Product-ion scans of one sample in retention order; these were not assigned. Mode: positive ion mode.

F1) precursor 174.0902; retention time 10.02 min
>20%: 135.0790 174.0900 134.0713 92.0373 133.0634 82.0531 128.1434 | 5-20%: 95.0608 94.0529 93.0453 108.0684 132.0556 148.0868 83.0608 120.0556 111.0555 153.0894 161.0820

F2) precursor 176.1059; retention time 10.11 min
>20%: 135.0791 176.1057 134.0713 82.0531 95.0608 | 5-20%: 94.0530 136.0860 108.0685 161.0819 93.0452 136.0742 153.0895 120.0557 122.0715 110.0715 137.0821 | <5%: 149.0822 83.0609

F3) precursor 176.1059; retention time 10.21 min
>20%: 135.0791 176.1057 134.0713 82.0531 95.0608 | 5-20%: 94.0530 136.0861 108.0685 161.0820 93.0452 136.0741 120.0557 122.0714 153.0894 110.0715 149.0822 83.0609 137.0821

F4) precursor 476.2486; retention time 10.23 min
>20%: 200.2372 155.0702 433.2065 173.0809 217.1070 434.2087 | 5-20%: 201.2414 389.1866 111.0449 | <5%: 156.0746 127.0763 261.1351 130.1597 156.9761 469.3216 85.0773 156.9625 124.0876

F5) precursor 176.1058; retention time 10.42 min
>20%: 135.0791 176.1057 134.0713 82.0531 95.0608 | 5-20%: 94.0530 136.0858 161.0820 108.0685 93.0452 120.0557 153.0894 136.0740 122.0714 137.0821 | <5%: 83.0609 149.0820 110.0716

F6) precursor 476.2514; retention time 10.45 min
>20%: 155.0702 433.2061 200.2370 434.2097 173.0808 217.1075 | 5-20%: 201.2435 389.1885 111.0454 | <5%: 156.0750 129.0558 83.0502 127.0761 116.1444 337.0903 261.1325 123.9541 248.3039

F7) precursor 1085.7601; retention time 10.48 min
>20%: 1085.7670 103.0757 | 5-20%: 147.1014 89.0601 255.2315 133.0877 95.0175 269.2468 147.0471 | <5%: 104.0802 225.0431 91.0587 87.0454 299.0658 117.0922 283.2665 447.3535

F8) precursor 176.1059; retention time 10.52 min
>20%: 135.0791 134.0712 176.1057 82.0531 95.0608 | 5-20%: 94.0530 136.0860 108.0685 161.0819 93.0452 120.0557 153.0896 136.0741 122.0714 137.0821 83.0609 | <5%: 110.0715 149.0822

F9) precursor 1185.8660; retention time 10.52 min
>20%: 1185.8550 103.0757 | 5-20%: 147.1015 89.0610 | <5%: 95.0172 310.2878 903.6286 147.0478 133.0865 104.0801 309.2843 117.0920 87.0450 237.0820

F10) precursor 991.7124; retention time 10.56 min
>20%: 991.7040 103.0757 253.2159 309.2782 | 5-20%: 147.1014 255.2316 281.2473 89.0602 307.2621 147.0472 | <5%: 95.0162 133.0860 310.2810 104.0792 905.6162 81.0713 95.0870 225.0432

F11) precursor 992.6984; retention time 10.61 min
>20%: 103.0757 992.7084 253.2159 309.2782 147.1034 | 5-20%: 255.2316 89.0602 133.0858 307.2632 281.2477 95.0163 147.0469 310.2878 254.2190 225.0431 | <5%: 299.0672 167.0576 87.0454

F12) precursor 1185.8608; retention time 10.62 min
>20%: 1185.8560 103.0757 | 5-20%: 147.1015 89.0606 | <5%: 95.0167 104.0790 903.6022 91.0584 285.0103 87.0447 738.5687 147.0485 225.0433 133.0864

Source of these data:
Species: Homo sapiens
Mass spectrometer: Q Exactive
Preparation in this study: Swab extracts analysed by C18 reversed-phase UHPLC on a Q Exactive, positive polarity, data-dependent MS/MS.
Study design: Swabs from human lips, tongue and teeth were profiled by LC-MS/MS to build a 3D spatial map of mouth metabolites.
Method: C18 RP-UHPLC, Q Exactive, positive mode
Material: mouth swab
Data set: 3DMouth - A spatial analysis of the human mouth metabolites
